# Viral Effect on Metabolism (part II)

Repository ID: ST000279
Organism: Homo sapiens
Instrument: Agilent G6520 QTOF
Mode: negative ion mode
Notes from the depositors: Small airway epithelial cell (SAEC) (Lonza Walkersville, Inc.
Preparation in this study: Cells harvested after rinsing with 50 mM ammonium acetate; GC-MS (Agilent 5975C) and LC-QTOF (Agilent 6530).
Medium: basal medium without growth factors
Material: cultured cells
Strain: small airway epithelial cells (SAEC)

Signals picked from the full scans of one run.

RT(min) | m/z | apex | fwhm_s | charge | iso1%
30.11 | 473.287 | 9.7e2 | 28 | - | -
30.11 | 116.073 | 9.1e2 | 102 | - | -
30.11 | 755.457 | 8.5e2 | 77 | - | -
30.15 | 194.060 | 7.9e2 | 14 | - | -
30.16 | 312.987 | 1.4e3 | 123 | - | -
30.18 | 266.151 | 1.2e3 | 53 | - | -
30.21 | 262.075 | 1.1e3 | 14 | - | -
30.21 | 220.064 | 1.0e3 | 8 | - | -
30.21 | 448.262 | 9.5e2 | 9 | - | -
30.21 | 196.994 | 9.2e2 | 38 | - | -
30.23 | 356.992 | 1.0e3 | 38 | - | -
30.25 | 307.008 | 1.2e3 | 13 | - | -
30.25 | 352.855 | 1.0e3 | 17 | - | -
30.25 | 248.055 | 9.6e2 | 11 | - | -
30.25 | 192.067 | 8.6e2 | 9 | - | -
30.26 | 220.068 | 9.7e2 | 11 | - | -
30.26 | 449.285 | 9.1e2 | 33 | - | -
30.26 | 326.019 | 9.0e2 | 61 | - | -
30.26 | 269.248 | 8.9e2 | 10 | - | -
30.26 | 286.046 | 8.3e2 | 24 | - | -
30.28 | 307.013 | 1.4e3 | 44 | - | -
30.28 | 304.168 | 9.0e2 | 59 | - | -
30.30 | 311.168 | 1.3e3 | 40 | - | -
30.30 | 608.386 | 7.9e2 | 7 | - | -
30.31 | 444.972 | 1.7e3 | 118 | - | -
30.31 | 341.030 | 1.0e3 | 27 | - | -
30.31 | 391.237 | 8.8e2 | 14 | - | -
30.33 | 274.054 | 1.7e3 | 96 | - | -
30.33 | 269.044 | 8.3e2 | 16 | - | -
30.35 | 271.083 | 1.7e3 | 172 | - | -
30.35 | 291.101 | 1.1e3 | 55 | - | -
30.35 | 344.990 | 9.7e2 | 11 | - | -
30.36 | 261.056 | 1.2e3 | 11 | - | -
30.36 | 351.097 | 1.1e3 | 14 | - | -
30.36 | 334.142 | 1.0e3 | 34 | - | -
30.38 | 263.042 | 1.9e3 | 69 | - | -
30.38 | 248.051 | 1.0e3 | 7 | - | -
30.38 | 192.072 | 9.5e2 | 7 | - | -
30.38 | 254.142 | 8.0e2 | 13 | - | -
30.40 | 418.253 | 9.2e2 | 24 | - | -
30.40 | 461.285 | 8.5e2 | 13 | - | -
30.41 | 494.968 | 1.5e3 | 387 | - | -
30.41 | 255.026 | 1.3e3 | 79 | - | -
30.43 | 459.308 | 9.0e2 | 95 | - | -
30.45 | 210.927 | 1.8e3 | 34 | - | -
30.45 | 194.935 | 1.7e3 | 12 | - | -
30.45 | 199.170 | 1.6e3 | 234 | - | -
30.46 | 594.961 | 1.6e3 | 42 | - | -
30.46 | 402.994 | 7.9e2 | 55 | - | -
30.48 | 261.058 | 1.5e3 | 45 | - | -
30.48 | 448.263 | 1.0e3 | 56 | - | -
30.50 | 337.233 | 1.4e3 | 12 | 1 | 36
30.50 | 390.255 | 8.9e2 | 18 | - | -
30.51 | 444.972 | 1.6e3 | 66 | - | -
30.51 | 220.064 | 1.1e3 | 30 | - | -
30.51 | 351.092 | 1.1e3 | 13 | - | -
30.53 | 253.069 | 1.7e3 | 11 | - | -
30.53 | 156.948 | 1.5e3 | 49 | - | -
30.55 | 225.080 | 1.5e3 | 42 | - | -
30.55 | 234.923 | 1.2e3 | 48 | - | -
30.56 | 194.906 | 1.6e3 | 42 | - | -
30.58 | 263.039 | 1.6e3 | 8 | - | -
30.58 | 341.026 | 1.2e3 | 13 | - | -
30.58 | 211.064 | 1.0e3 | 25 | - | -
30.58 | 157.031 | 8.3e2 | 18 | - | -
30.58 | 234.046 | 8.0e2 | 16 | - | -
30.61 | 207.199 | 1.1e3 | 23 | - | -
30.63 | 344.993 | 1.0e3 | 5 | - | -
30.65 | 365.260 | 1.1e3 | 16 | - | -
30.65 | 183.011 | 8.1e2 | 10 | - | -
30.66 | 271.018 | 8.0e2 | 9 | - | -
30.68 | 345.087 | 9.6e2 | 189 | - | -
30.70 | 253.217 | 2.1e3 | 186 | - | -
30.70 | 255.028 | 1.2e3 | 16 | - | -
30.70 | 530.965 | 1.0e3 | 77 | - | -
30.70 | 418.252 | 8.1e2 | 18 | - | -
30.71 | 248.055 | 1.2e3 | 9 | - | -
30.73 | 210.930 | 1.6e3 | 13 | - | -
30.73 | 183.007 | 1.0e3 | 34 | - | -
30.73 | 297.150 | 9.1e2 | 16 | - | -
30.76 | 253.073 | 1.6e3 | 8 | - | -
30.76 | 341.030 | 1.2e3 | 28 | - | -
30.76 | 607.378 | 1.1e3 | 11 | - | -
30.76 | 307.009 | 1.1e3 | 11 | - | -
30.76 | 794.948 | 9.7e2 | 112 | - | -
30.83 | 191.019 | 1.0e3 | 13 | - | -
30.83 | 248.053 | 9.3e2 | 9 | - | -
30.83 | 347.011 | 8.0e2 | 14 | - | -
30.85 | 366.054 | 8.3e2 | 26 | - | -
30.85 | 194.056 | 7.9e2 | 11 | - | -
30.86 | 390.251 | 7.9e2 | 22 | - | -
30.88 | 461.294 | 8.9e2 | 15 | - | -
30.90 | 119.136 | 1.1e3 | 94 | - | -
30.90 | 291.099 | 1.0e3 | 9 | - | -
30.90 | 194.060 | 8.1e2 | 22 | - | -
30.91 | 191.022 | 8.7e2 | 28 | - | -
30.93 | 116.999 | 1.0e3 | 86 | - | -
30.95 | 192.070 | 1.2e3 | 50 | - | -
30.95 | 434.288 | 1.0e3 | 36 | - | -
30.95 | 365.110 | 9.2e2 | 107 | - | -
30.96 | 215.036 | 1.4e3 | 224 | - | -
30.96 | 211.063 | 1.1e3 | 28 | - | -
30.98 | 287.104 | 7.9e2 | 22 | - | -
31.00 | 210.927 | 1.6e3 | 31 | - | -
31.00 | 325.183 | 1.3e3 | 43 | - | -
31.00 | 262.073 | 1.3e3 | 44 | - | -
31.01 | 132.995 | 1.4e3 | 10 | - | -
31.03 | 307.009 | 1.2e3 | 6 | - | -
31.03 | 461.287 | 8.9e2 | 14 | - | -
31.03 | 344.992 | 8.6e2 | 14 | - | -
31.06 | 352.856 | 8.8e2 | 52 | - | -
31.08 | 365.262 | 1.1e3 | 51 | - | -
31.10 | 288.910 | 1.3e3 | 46 | - | -
31.10 | 234.046 | 9.0e2 | 9 | - | -
31.10 | 269.045 | 8.6e2 | 14 | - | -
31.11 | 253.214 | 1.7e3 | 6 | - | -
31.11 | 186.973 | 1.0e3 | 48 | - | -
31.11 | 276.048 | 8.8e2 | 7 | - | -
31.11 | 191.019 | 8.1e2 | 11 | - | -
31.13 | 234.923 | 1.1e3 | 37 | - | -
31.13 | 311.167 | 1.1e3 | 16 | - | -
31.13 | 194.985 | 8.0e2 | 9 | - | -
31.15 | 311.170 | 1.2e3 | 13 | - | -
31.15 | 334.143 | 9.8e2 | 51 | - | -
31.15 | 211.066 | 9.6e2 | 16 | - | -
31.16 | 297.027 | 1.1e3 | 40 | - | -
31.16 | 248.053 | 8.2e2 | 5 | - | -
31.20 | 297.152 | 9.1e2 | 43 | - | -
31.20 | 234.049 | 8.8e2 | 23 | - | -
31.21 | 98.953 | 8.5e2 | 14 | - | -
31.21 | 419.237 | 7.9e2 | 12 | - | -
31.23 | 263.040 | 1.7e3 | 24 | - | -
31.23 | 156.950 | 1.1e3 | 79 | - | -
31.25 | 191.020 | 8.3e2 | 34 | - | -
31.26 | 210.925 | 1.3e3 | 7 | - | -
31.30 | 352.036 | 1.0e3 | 76 | - | -
31.30 | 390.251 | 8.2e2 | 31 | - | -
31.30 | 204.913 | 7.9e2 | 23 | - | -
31.33 | 211.064 | 1.1e3 | 21 | - | -
31.33 | 894.944 | 1.0e3 | 119 | - | -
31.36 | 125.008 | 9.1e2 | 14 | - | -
31.38 | 351.095 | 1.3e3 | 104 | - | -
31.38 | 269.246 | 1.2e3 | 71 | - | -
31.38 | 447.268 | 9.6e2 | 13 | - | -
31.43 | 210.929 | 1.6e3 | 21 | - | -
31.43 | 255.027 | 1.4e3 | 78 | - | -
31.45 | 461.294 | 8.2e2 | 23 | - | -
31.46 | 145.031 | 8.9e2 | 41 | - | -
31.48 | 248.051 | 1.2e3 | 41 | - | -
31.48 | 365.257 | 1.1e3 | 13 | - | -
31.48 | 344.991 | 1.0e3 | 14 | - | -
31.48 | 956.976 | 8.1e2 | 22 | - | -
31.50 | 225.079 | 1.5e3 | 51 | - | -
31.50 | 339.200 | 8.6e2 | 30 | - | -
31.50 | 250.034 | 8.0e2 | 15 | - | -
31.53 | 580.962 | 8.8e2 | 114 | - | -
31.55 | 188.940 | 8.5e2 | 28 | - | -
31.56 | 459.314 | 8.2e2 | 6 | - | -
31.58 | 194.905 | 1.3e3 | 45 | - | -
31.58 | 286.099 | 1.2e3 | 9 | - | -
31.58 | 867.002 | 8.1e2 | 100 | - | -
31.60 | 327.012 | 1.3e3 | 8 | - | -
31.60 | 116.999 | 9.0e2 | 22 | - | -
31.60 | 233.926 | 8.5e2 | 10 | - | -
31.65 | 292.891 | 1.6e3 | 80 | - | -
31.66 | 197.000 | 8.6e2 | 9 | - | -
31.68 | 210.925 | 1.6e3 | 14 | - | -
31.68 | 207.200 | 1.2e3 | 12 | - | -
31.68 | 365.257 | 1.1e3 | 18 | - | -
31.70 | 311.168 | 1.3e3 | 56 | - | -
31.71 | 262.075 | 1.3e3 | 37 | - | -
31.71 | 356.993 | 9.5e2 | 64 | - | -
31.71 | 234.925 | 9.2e2 | 11 | - | -
31.73 | 183.007 | 1.3e3 | 76 | - | -
31.73 | 448.263 | 9.9e2 | 55 | - | -
31.73 | 461.285 | 8.1e2 | 7 | - | -
31.75 | 984.996 | 8.0e2 | 69 | - | -
31.78 | 112.986 | 8.8e2 | 9 | - | -
31.78 | 265.028 | 8.4e2 | 13 | - | -
31.78 | 356.993 | 8.3e2 | 14 | - | -
31.78 | 310.902 | 8.3e2 | 22 | - | -
31.80 | 261.057 | 1.6e3 | 109 | - | -
31.80 | 307.012 | 1.4e3 | 67 | - | -
31.81 | 341.028 | 1.1e3 | 79 | - | -
31.81 | 434.289 | 7.8e2 | 31 | - | -
31.83 | 344.987 | 8.7e2 | 6 | - | -
31.85 | 263.041 | 1.9e3 | 43 | - | -
31.85 | 194.936 | 1.4e3 | 7 | - | -
31.90 | 194.982 | 1.0e3 | 43 | - | -
31.91 | 344.991 | 9.1e2 | 15 | - | -
31.93 | 210.927 | 1.7e3 | 17 | - | -
31.93 | 291.098 | 1.0e3 | 28 | - | -
31.93 | 334.141 | 8.6e2 | 21 | - | -
31.93 | 116.072 | 8.2e2 | 12 | - | -
31.95 | 361.190 | 8.2e2 | 60 | - | -
31.96 | 365.265 | 1.1e3 | 14 | - | -
31.96 | 461.289 | 9.2e2 | 14 | - | -
31.98 | 253.074 | 1.6e3 | 9 | - | -
31.98 | 327.013 | 1.3e3 | 8 | - | -
31.98 | 205.159 | 8.0e2 | 34 | - | -
